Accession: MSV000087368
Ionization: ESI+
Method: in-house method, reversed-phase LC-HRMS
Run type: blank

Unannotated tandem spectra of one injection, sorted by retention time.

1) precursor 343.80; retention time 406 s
MAJOR, over 10%:
75.0196	75.0270	117.0724	242.2267	286.2221	287.2253
MINOR, up to 10%:
71.0338	74.0369	76.0285	88.0556	89.0577	177.0421	179.0447	230.2045	230.2152	242.2355	243.2332	288.2158	328.2711

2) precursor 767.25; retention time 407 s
MAJOR, over 10%:
283.0499	285.0492	287.0412	336.0526	338.0466	340.0491	342.0445	389.0449	391.0478	391.0590	393.0531	395.0495	442.0543	444.0583	446.0551	448.0473	497.0509	499.0593	501.0402	501.0591

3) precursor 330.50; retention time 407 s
MAJOR, over 10%:
75.0257	117.0708	242.2266	286.2173
MINOR, up to 10%:
76.0223	77.0205	88.0582	177.0421	226.8694	254.8654	287.2180	288.2277	328.2532	328.2634

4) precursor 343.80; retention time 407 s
MAJOR, over 10%:
75.0257	117.0708	117.0739	117.0769	242.2266	242.2310	286.2006	286.2173	286.2387	287.2132	287.2204	287.2299	287.2347
MINOR, up to 10%:
71.0361	76.0198	87.0459	88.0621	177.0496	230.2108	242.2354	242.2420	287.2061

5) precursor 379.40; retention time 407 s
MAJOR, over 10%:
73.0462	74.0454	75.0257	149.0241	149.0379	177.0345	207.0293	250.9667	251.9666	266.9952	267.0206	268.0011	268.9973	281.0481	286.2173	328.2711	355.0687	356.0661	356.0794	357.0623

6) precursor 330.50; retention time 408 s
MAJOR, over 10%:
75.0257	117.0724	286.2221
MINOR, up to 10%:
76.0248	77.0230	118.0712	119.0649	168.8676	226.8738	242.2267	287.2181	288.2278	328.2533	328.2661

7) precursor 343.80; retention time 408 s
MAJOR, over 10%:
75.0257	117.0694	230.2109	242.2289	286.2174	286.2388	287.2157	287.2229
MINOR, up to 10%:
71.0338	76.0236	77.0218	88.0595	179.0353	284.2045	288.2158	328.2840

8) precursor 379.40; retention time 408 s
MAJOR, over 10%:
73.0439	75.0245	149.0224	250.9668	266.9977	267.9943	268.9881	268.9974	281.0530	286.2102	355.0688	356.0583	356.0716	357.0731
MINOR, up to 10%:
74.0479	117.0724	207.0314	265.0169	282.0494	328.2559

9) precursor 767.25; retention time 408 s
MAJOR, over 10%:
283.0476	285.0469	287.0436	336.0501	338.0544	340.0466	342.0419	389.0533	391.0506	393.0475	395.0496	442.0602	444.0555	446.0551	448.0503	497.0573	499.0625	501.0592	503.0566

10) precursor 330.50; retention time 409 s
MAJOR, over 10%:
75.0244	117.0723	286.2218
MINOR, up to 10%:
76.0222	77.0217	88.0542	88.0608	177.0382	242.2264	242.7953	287.2226	328.2632

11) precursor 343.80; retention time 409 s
MAJOR, over 10%:
75.0244	117.0723	117.0799	242.2242	242.2286	286.2170	286.2314	287.2058	287.2178	287.2226	287.2274
MINOR, up to 10%:
77.0204	230.2085	230.2150	242.2330	242.2352	288.2107	288.2179	288.2275	328.2606	328.2632	328.2759

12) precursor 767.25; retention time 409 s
MAJOR, over 10%:
283.0449	285.0442	287.0433	336.0575	338.0489	340.0488	342.0441	389.0584	391.0502	393.0499	395.0491	442.0598	444.0579	446.0546	448.0528	497.0568	499.0557	501.0523

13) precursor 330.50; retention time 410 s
MAJOR, over 10%:
75.0243	117.0737	286.2214
MINOR, up to 10%:
74.0416	76.0271	77.0191	88.0620	117.0584	177.0417	242.2173	242.2305	243.2348	287.2174	288.2151	328.2602

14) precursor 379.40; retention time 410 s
MAJOR, over 10%:
73.0461	75.0243	117.0706	149.0186	250.9617	265.0163	266.9993	267.9936	268.0075	268.9898	281.0428	281.0499	286.2167	355.0627	356.0707	357.0695
MINOR, up to 10%:
75.0304	177.0398	179.0348	328.2678	357.0509

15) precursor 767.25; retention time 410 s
MAJOR, over 10%:
283.0493	285.0438	287.0381	336.0493	338.0458	340.0431	342.0411	389.0579	391.0553	393.0466	395.0402	442.0533	444.0484	446.0481	448.0552	497.0561	499.0487	501.0453

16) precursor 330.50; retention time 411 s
MAJOR, over 10%:
75.0244	117.0723	286.2171
MINOR, up to 10%:
71.0361	76.0234	77.0217	88.0581	177.0438	242.2309	287.2227	288.2180	328.2633

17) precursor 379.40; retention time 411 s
MAJOR, over 10%:
73.0449	75.0256	117.0723	149.0188	250.9689	266.9975	267.9987	268.9902	281.0551	286.2171	328.2633	355.0686	356.0687	357.0702
MINOR, up to 10%:
74.0538	149.0429	196.1712	251.9665	265.0190

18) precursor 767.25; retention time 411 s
MAJOR, over 10%:
283.0521	285.0490	287.0482	336.0525	338.0516	340.0489	342.0443	389.0530	391.0504	393.0473	395.0381	442.0570	444.0581	446.0519	448.0500	497.0507	499.0559	501.0557

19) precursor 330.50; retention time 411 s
MAJOR, over 10%:
75.0268	117.0737	286.2171
MINOR, up to 10%:
71.0847	76.0197	76.0271	77.0253	85.0998	88.0580	89.0602	118.0740	119.0724	177.0381	242.2242	287.2274	328.2632	328.2837

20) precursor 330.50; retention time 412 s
MAJOR, over 10%:
75.0256	117.0692	286.2170	328.2606
MINOR, up to 10%:
76.0259	77.0204	88.0581	117.0814	177.0438	242.2242	242.2395	287.2202	328.2887

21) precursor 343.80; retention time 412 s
MAJOR, over 10%:
75.0244	117.0722	177.0438	286.2170	287.2249
MINOR, up to 10%:
71.0360	73.0317	76.0247	77.0254	87.0405	88.0581	115.0709	179.0388	230.2106	242.2264	287.2034	328.2733

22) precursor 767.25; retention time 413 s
MAJOR, over 10%:
283.0472	285.0489	287.0385	336.0471	336.0704	338.0515	340.0461	342.0415	389.0583	391.0502	393.0527	395.0435	442.0538	444.0579	446.0576	448.0439	448.0558	450.0435	497.0599	499.0588	501.0555

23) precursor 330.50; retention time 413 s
MAJOR, over 10%:
75.0256	117.0737	286.2146
MINOR, up to 10%:
71.0348	76.0209	76.0259	77.0241	88.0620	118.0755	242.2263	287.2177	328.2579	328.2682

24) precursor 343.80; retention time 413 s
MAJOR, over 10%:
75.0231	117.0722	117.0798	242.2307	286.2169	287.2177
MINOR, up to 10%:
76.0234	77.0179	88.0594	118.0357	119.0708	177.0437	179.0425	226.1856	230.2191	284.1969	286.1835	288.2082	288.2202	328.2656

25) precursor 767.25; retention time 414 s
MAJOR, over 10%:
283.0448	283.0567	285.0441	287.0432	336.0522	338.0514	340.0435	342.0440	389.0499	391.0501	393.0526	395.0434	444.0548	446.0515	448.0497	497.0535	499.0524	501.0490

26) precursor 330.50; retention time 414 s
MAJOR, over 10%:
75.0243	75.0317	117.0722	286.2144	328.2603
MINOR, up to 10%:
76.0271	77.0203	117.0798	118.0755	119.0692	177.0455	242.2328	243.2283	287.2200	288.2153	328.2834

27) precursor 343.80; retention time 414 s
MAJOR, over 10%:
75.0256	117.0706	117.0752	242.2306	286.2192	287.2152	287.2200	287.2247	287.2319	288.2201
MINOR, up to 10%:
71.0360	179.0349	179.0462	226.1791	230.2105	230.2190	242.2218	242.2240	286.1977	287.2080	287.2391	328.2655

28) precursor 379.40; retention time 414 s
MAJOR, over 10%:
73.0449	74.0453	75.0231	117.0706	149.0238	149.0445	250.9663	266.9995	267.9984	268.9945	269.0061	281.0524	286.2168	328.2603	355.0602	355.0709	356.0710	357.0698
MINOR, up to 10%:
133.0153	265.0118	357.0591

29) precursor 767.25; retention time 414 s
MAJOR, over 10%:
283.0447	285.0416	287.0455	336.0547	338.0486	340.0433	342.0387	389.0609	391.0527	393.0497	395.0432	444.0547	446.0484	448.0406	448.0525	497.0470	497.0596	499.0522	501.0583

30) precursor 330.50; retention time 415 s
MAJOR, over 10%:
75.0257	117.0723	286.2145	286.2264
MINOR, up to 10%:
76.0259	77.0180	87.0445	118.0695	118.0787	119.0678	177.0419	179.0369	242.2263	287.2200	288.2177	328.2604	328.2732

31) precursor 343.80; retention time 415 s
MAJOR, over 10%:
75.0244	76.0247	117.0692	179.0369	286.2002	286.2193	287.2153
MINOR, up to 10%:
71.0373	77.0229	118.0695	177.0362	242.2241	242.2351	288.2225	328.2630

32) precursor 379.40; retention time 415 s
MAJOR, over 10%:
73.0474	75.0244	117.0723	149.0222	250.9709	265.0211	266.9973	267.9962	268.9923	281.0525	286.2193	328.2655	355.0683	356.0657	357.0725
MINOR, up to 10%:
74.0514	282.0490	287.2200	371.1024

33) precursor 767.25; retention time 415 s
MAJOR, over 10%:
283.0471	285.0464	287.0384	287.0479	336.0522	338.0487	340.0486	342.0414	389.0498	391.0472	391.0583	393.0553	395.0489	442.0536	444.0636	446.0484	448.0496	497.0565	499.0585	501.0520	501.0646	503.0463

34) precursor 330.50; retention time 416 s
MAJOR, over 10%:
75.0245	117.0709	286.2150	328.2609
MINOR, up to 10%:
71.0386	76.0285	77.0193	118.0758	133.9298	162.8279	172.8649	242.2311	243.2288	244.7888	248.8329	286.1982	287.2085	287.2205	288.2206

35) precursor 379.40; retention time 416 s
MAJOR, over 10%:
73.0463	75.0245	149.0431	207.0294	250.9623	265.0215	266.9999	267.9989	268.9904	281.0577	282.0541	286.2150	328.2558	328.2660	355.0688	356.0662	357.0677
MINOR, up to 10%:
74.0467	75.0197	149.0242

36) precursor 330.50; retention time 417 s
MAJOR, over 10%:
75.0257	117.0724	286.2127
MINOR, up to 10%:
76.0236	77.0218	88.0622	98.9811	118.0773	164.8682	177.0441	242.2202	242.2443	287.2302	328.2560	328.2713

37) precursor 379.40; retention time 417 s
MAJOR, over 10%:
73.0463	74.0467	75.0245	75.0416	117.0724	149.0242	207.0355	250.9624	265.0239	267.0023	267.9967	268.0128	268.9975	281.0436	281.0507	286.2222	328.2662	355.0743	356.0611	357.0706
MINOR, up to 10%:
149.0483

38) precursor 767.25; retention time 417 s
MAJOR, over 10%:
283.0500	285.0446	287.0437	336.0554	338.0494	340.0493	342.0446	389.0450	389.0562	391.0564	393.0505	395.0469	444.0556	446.0523	448.0535	450.0472	497.0575	499.0501	501.0499

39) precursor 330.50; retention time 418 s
MAJOR, over 10%:
75.0233	117.0694	242.2266	286.2125	287.2228	328.2685
MINOR, up to 10%:
71.0314	71.0362	76.0260	77.0218	177.0402	243.2331	328.2582

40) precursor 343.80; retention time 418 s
MAJOR, over 10%:
75.0245	117.0724	242.2266	286.2148	287.2204
MINOR, up to 10%:
71.0314	71.0374	74.0442	76.0248	77.0205	87.0446	88.0635	177.0402	179.0352	181.0395	230.2087	242.2376	243.2353	288.2133	328.2582

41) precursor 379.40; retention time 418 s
MAJOR, over 10%:
73.0451	75.0245	117.0724	207.0354	250.9645	266.9976	267.9988	268.9950	281.0529	286.2125	328.2634	355.0740	356.0661
MINOR, up to 10%:
147.0642	149.0224	149.0482	207.0293	251.9643	265.0214	357.0649

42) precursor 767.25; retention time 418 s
MAJOR, over 10%:
283.0475	285.0420	336.0500	338.0491	340.0438	342.0470	389.0530	391.0504	393.0474	395.0466	442.0541	444.0582	446.0519	448.0591	497.0539	499.0528	501.0589

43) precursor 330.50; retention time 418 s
MAJOR, over 10%:
75.0245	117.0754	286.2196
MINOR, up to 10%:
74.0430	76.0260	77.0217	88.0595	118.0726	119.0648	242.2265	287.2108	287.2227	328.2633

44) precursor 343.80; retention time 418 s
MAJOR, over 10%:
75.0245	117.0708	242.2287	286.2172	287.2227
MINOR, up to 10%:
71.0849	76.0247	77.0192	77.0279	87.0432	88.0542	118.0695	135.0830	179.0370	230.2044	242.2222	243.2309	284.1948	286.1886	288.2061	328.2710	329.2812

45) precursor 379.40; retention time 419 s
MAJOR, over 10%:
73.0462	75.0245	117.0708	149.0223	250.9622	266.9952	268.0034	268.9880	281.0481	286.2077	286.2196	328.2608	328.2710	355.0634	356.0714
MINOR, up to 10%:
118.0312	251.9710	265.0190	282.0469	357.0596	357.0782

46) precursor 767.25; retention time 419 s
MAJOR, over 10%:
283.0474	285.0491	287.0411	336.0499	338.0465	340.0490	342.0417	389.0586	391.0560	393.0501	395.0438	442.0541	444.0582	446.0489	448.0501	497.0539	499.0591	501.0589

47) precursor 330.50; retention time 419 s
MAJOR, over 10%:
75.0243	117.0736	286.2142	287.2173	328.2601
MINOR, up to 10%:
71.0360	76.0234	77.0203	118.0739	119.0676	177.0417	242.2173	242.2348	243.2193

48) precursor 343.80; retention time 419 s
MAJOR, over 10%:
75.0255	117.0706	286.2166	286.2238	287.2150	287.2198	287.2293
MINOR, up to 10%:
71.0336	76.0246	76.0270	88.0606	88.0659	177.0435	179.0367	179.0423	230.2061	242.2195	242.2283	242.2370	286.1856	288.2246	328.2627

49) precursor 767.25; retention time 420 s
MAJOR, over 10%:
283.0468	285.0461	287.0429	336.0518	338.0458	340.0483	342.0462	389.0522	389.0634	391.0496	393.0521	395.0401	442.0532	442.0650	444.0543	446.0540	448.0551	450.0428	497.0654	499.0486	501.0484

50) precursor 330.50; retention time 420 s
MAJOR, over 10%:
75.0244	117.0738	286.2216
MINOR, up to 10%:
71.0825	74.0405	76.0210	77.0192	77.0291	88.0581	98.9837	118.0756	119.0693	168.1020	177.0381	179.0387	184.8549	242.2240	242.2328	286.2001	287.2199	288.2057	328.2705

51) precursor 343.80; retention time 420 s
MAJOR, over 10%:
75.0269	117.0722	242.2240	242.2328	286.2192	287.2175
MINOR, up to 10%:
69.0704	76.0271	77.0241	88.0607	93.0345	118.0326	118.0740	179.0425	226.1812	230.2083	243.2261	288.2248	289.2291	328.2475	328.2577	328.2654

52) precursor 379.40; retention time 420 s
MAJOR, over 10%:
73.0438	75.0220	149.0222	250.9708	266.9995	267.0156	267.9961	268.9945	281.0524	286.2144	328.2603	355.0708	356.0709	357.0537	357.0697
MINOR, up to 10%:
117.0707	207.0310	252.9635	282.0559

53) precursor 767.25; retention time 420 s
MAJOR, over 10%:
283.0494	285.0463	287.0407	336.0520	338.0486	340.0459	342.0438	389.0552	391.0526	393.0439	393.0579	395.0431	442.0564	444.0515	444.0694	446.0482	448.0494	450.0461	495.0582	497.0531	499.0615	501.0518

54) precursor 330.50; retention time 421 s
MAJOR, over 10%:
75.0244	117.0708	286.2169
MINOR, up to 10%:
71.0373	71.0849	76.0235	77.0192	89.0590	118.0756	149.0222	172.8628	177.0344	184.8607	242.2285	243.2240	286.1906	287.2177	288.2034	328.2604

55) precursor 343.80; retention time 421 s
MAJOR, over 10%:
75.0257	76.0259	117.0692	117.0723	242.2285	242.2329	286.1978	286.2193	286.2336	286.2408	287.2177	287.2248	287.2296
MINOR, up to 10%:
76.0235	76.0309	77.0217	179.0426	230.2063	243.2284	288.2201	288.2249	328.2630

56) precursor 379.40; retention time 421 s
MAJOR, over 10%:
73.0462	75.0269	117.0723	149.0205	207.0331	250.9709	265.0188	266.9949	267.0180	268.0008	268.9923	281.0454	281.0620	286.2169	328.2578	328.2706	355.0709	355.0815	356.0710	357.0698	371.0996

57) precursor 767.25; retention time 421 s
MAJOR, over 10%:
283.0471	285.0464	287.0408	336.0495	338.0513	340.0434	342.0413	389.0526	391.0527	393.0525	395.0517	442.0535	444.0576	446.0513	448.0525	450.0402	497.0627	499.0427	499.0616	501.0456

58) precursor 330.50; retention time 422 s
MAJOR, over 10%:
75.0256	117.0723	286.2193
MINOR, up to 10%:
76.0271	77.0217	97.9662	117.0646	117.0799	118.0710	131.9309	172.8554	197.8698	203.8550	242.2307	243.2372	245.8135	246.8584	248.8281	287.2201	288.2202	328.2451	328.2630

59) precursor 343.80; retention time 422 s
MAJOR, over 10%:
75.0244	117.0723	131.9277	133.9214	133.9296	135.9219	172.9537	174.9592	230.2127	242.2329	286.2193	287.2201
MINOR, up to 10%:
76.0259	88.0541	92.9026	130.9299	141.9603	174.9498	184.8588	258.8642	288.2178	328.2656

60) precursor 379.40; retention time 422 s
MAJOR, over 10%:
71.0349	73.0462	74.0441	75.0232	117.0707	118.0281	149.0222	196.9087	250.9642	265.0188	266.9973	267.9893	268.0031	268.9947	281.0455	281.0549	286.2098	328.2758	355.0683	356.0631	356.0711	357.0672
